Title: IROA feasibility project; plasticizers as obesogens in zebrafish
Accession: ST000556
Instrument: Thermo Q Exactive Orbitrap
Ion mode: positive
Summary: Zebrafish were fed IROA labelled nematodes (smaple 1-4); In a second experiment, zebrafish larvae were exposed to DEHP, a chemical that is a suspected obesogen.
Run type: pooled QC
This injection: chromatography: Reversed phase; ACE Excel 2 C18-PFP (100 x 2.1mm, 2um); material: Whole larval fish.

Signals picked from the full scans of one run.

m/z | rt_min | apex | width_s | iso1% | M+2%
242.149 | 8.27 | 1.7e5 | 2 | - | -
211.094 | 8.27 | 3.8e4 | 12 | - | -
270.116 | 8.28 | 7.2e4 | 2 | - | -
73.532 | 8.28 | 6.7e4 | 3 | - | -
292.098 | 8.28 | 1.1e5 | 2 | 16 | -
97.534 | 8.28 | 6.3e4 | 49 | - | -
102.006 | 8.29 | 7.0e4 | 5 | - | -
82.019 | 8.29 | 3.7e4 | 14 | - | -
202.144 | 8.30 | 1.6e5 | 2 | - | -
83.517 | 8.32 | 7.2e4 | 2 | - | -
111.522 | 8.32 | 6.8e4 | 36 | 15 | -
77.999 | 8.32 | 5.9e4 | 8 | - | -
103.050 | 8.32 | 5.5e4 | 297 | - | -
231.153 | 8.33 | 1.3e5 | 2 | - | -
230.150 | 8.33 | 1.1e5 | 2 | - | -
109.022 | 8.34 | 9.3e4 | 20 | - | -
114.497 | 8.35 | 4.0e4 | 49 | - | -
231.123 | 8.35 | 3.7e4 | 3 | - | -
83.517 | 8.36 | 7.6e4 | 2 | - | -
271.115 | 8.36 | 6.4e4 | 5 | 18 | -
137.132 | 8.36 | 1.6e5 | 4 | 13 | -
90.506 | 8.36 | 1.1e5 | 6 | - | -
90.550 | 8.36 | 7.5e4 | 2 | - | -
102.062 | 8.36 | 6.7e4 | 3 | - | -
222.131 | 8.36 | 6.1e4 | 2 | 19 | -
81.014 | 8.37 | 4.4e4 | 9 | - | -
91.524 | 8.38 | 1.3e5 | 10 | - | -
99.014 | 8.38 | 1.1e5 | 35 | - | -
96.526 | 8.38 | 5.9e4 | 36 | - | -
90.548 | 8.39 | 1.1e5 | 20 | - | -
231.113 | 8.39 | 1.5e5 | 2 | 14 | -
169.122 | 8.39 | 7.4e4 | 4 | - | -
152.947 | 8.39 | 6.2e4 | 49 | - | -
91.505 | 8.39 | 3.8e4 | 19 | - | -
209.115 | 8.39 | 1.9e5 | 4 | 10 | -
235.094 | 8.39 | 1.2e5 | 8 | - | -
73.532 | 8.39 | 8.1e4 | 5 | - | -
102.060 | 8.39 | 7.8e4 | 23 | - | -
151.112 | 8.39 | 5.8e4 | 4 | 16 | -
70.514 | 8.39 | 5.2e4 | 7 | - | -
242.149 | 8.39 | 4.6e4 | 2 | - | -
335.223 | 8.39 | 4.5e4 | 2 | - | -
102.007 | 8.41 | 7.7e4 | 4 | - | -
83.517 | 8.41 | 7.1e4 | 4 | - | -
73.532 | 8.42 | 9.0e4 | 3 | - | -
133.032 | 8.42 | 6.8e4 | 2 | - | -
202.519 | 8.42 | 9.0e4 | 2 | - | -
342.085 | 8.42 | 7.7e4 | 2 | 16 | -
347.039 | 8.42 | 3.6e4 | 2 | - | -
89.507 | 8.43 | 2.4e5 | 8 | - | -
273.167 | 8.43 | 1.7e5 | 4 | 13 | -
251.185 | 8.43 | 1.3e5 | 4 | 13 | -
83.037 | 8.43 | 8.1e4 | 6 | - | -
77.999 | 8.43 | 5.7e4 | 6 | - | -
289.117 | 8.43 | 5.1e4 | 2 | - | -
168.109 | 8.43 | 1.2e5 | 2 | 27 | -
90.550 | 8.43 | 9.8e4 | 2 | - | -
83.517 | 8.43 | 6.5e4 | 2 | - | -
82.022 | 8.44 | 2.1e5 | 19 | - | -
193.973 | 8.44 | 3.4e4 | 48 | - | -
229.141 | 8.46 | 9.2e4 | 9 | - | -
142.070 | 8.46 | 2.2e5 | 2 | - | -
153.578 | 8.46 | 1.8e5 | 2 | 18 | -
121.557 | 8.46 | 1.7e5 | 2 | - | -
167.105 | 8.46 | 1.3e5 | 2 | - | -
130.562 | 8.46 | 8.3e4 | 2 | - | -
229.074 | 8.46 | 6.3e4 | 2 | - | -
112.552 | 8.46 | 6.3e4 | 2 | - | -
125.076 | 8.46 | 4.1e4 | 2 | - | -
270.101 | 8.46 | 3.9e4 | 2 | - | -
133.567 | 8.47 | 8.6e4 | 2 | - | -
88.076 | 8.47 | 1.3e5 | 11 | - | -
90.505 | 8.47 | 9.4e4 | 10 | - | -
90.507 | 8.47 | 7.4e4 | 5 | - | -
73.532 | 8.47 | 6.8e4 | 2 | - | -
307.110 | 8.47 | 5.8e4 | 3 | 18 | -
357.235 | 8.48 | 4.3e4 | 2 | - | -
104.532 | 8.48 | 3.6e4 | 36 | - | -
89.507 | 8.48 | 2.3e5 | 3 | - | -
102.062 | 8.49 | 5.9e4 | 2 | - | -
218.120 | 8.49 | 3.5e4 | 2 | - | -
354.095 | 8.50 | 3.5e4 | 3 | - | -
459.255 | 8.50 | 1.1e5 | 3 | 27 | -
385.219 | 8.50 | 1.1e5 | 2 | - | -
128.028 | 8.50 | 5.1e4 | 2 | - | -
314.073 | 8.50 | 3.7e4 | 3 | - | -
340.031 | 8.50 | 3.7e4 | 3 | - | -
90.550 | 8.50 | 4.7e4 | 2 | - | -
153.019 | 8.51 | 2.9e5 | 2 | - | -
170.034 | 8.51 | 2.4e5 | 2 | - | -
125.023 | 8.51 | 1.7e5 | 2 | - | -
135.042 | 8.51 | 1.6e5 | 2 | - | -
117.500 | 8.51 | 1.3e5 | 3 | - | -
148.039 | 8.51 | 5.4e4 | 2 | - | -
130.016 | 8.51 | 5.0e4 | 2 | - | -
329.042 | 8.51 | 4.9e4 | 2 | - | -
331.080 | 8.51 | 4.8e4 | 3 | - | -
104.523 | 8.51 | 3.8e4 | 3 | - | -
147.519 | 8.51 | 3.7e4 | 2 | - | -
98.097 | 8.51 | 3.7e4 | 2 | - | -
